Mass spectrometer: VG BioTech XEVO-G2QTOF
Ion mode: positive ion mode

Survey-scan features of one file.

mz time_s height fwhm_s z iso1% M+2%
453.277 505 1.4e2 5 - - -
355.266 505 1.9e2 4 - - -
140.995 506 2.2e2 10 - - -
121.064 506 1.9e2 17 - - -
517.342 506 1.5e2 2 - - -
350.173 506 1.4e2 4 - - -
488.297 506 3.0e2 3 - - -
182.959 506 1.8e2 4 - - -
153.126 506 1.8e2 2 - - -
158.004 506 1.5e2 7 - - -
186.978 506 1.4e2 1 - - -
435.262 506 1.4e2 2 - - -
516.330 507 3.2e2 4 - - -
163.038 507 2.5e2 4 - - -
281.245 507 2.4e2 3 - - -
131.533 507 1.8e2 9 - - -
509.229 507 1.7e2 3 - - -
213.182 507 1.6e2 4 - - -
169.086 507 3.8e2 6 - - -
1104.598 507 1.4e2 4 - - -
223.987 507 2.2e2 5 - - -
138.055 508 1.8e2 7 - - -
102.033 508 1.5e2 3 - - -
227.199 508 2.1e2 7 - - -
279.233 509 3.3e2 3 - - -
491.236 509 2.9e2 3 - - -
141.982 509 2.5e2 11 - - -
1104.615 509 1.6e2 5 - - -
130.010 509 1.4e2 5 - - -
111.520 510 3.9e2 4 - - -
186.981 510 2.9e2 5 - - -
418.254 510 2.2e2 5 - - -
265.164 511 1.7e2 4 - - -
491.222 511 5.9e2 6 1 20 -
287.624 511 3.4e2 5 2 38 -
590.347 511 2.5e2 6 1 30 -
240.099 511 2.3e2 3 - - -
213.148 511 2.1e2 4 - - -
251.139 511 1.7e2 10 - - -
153.126 511 1.7e2 2 - - -
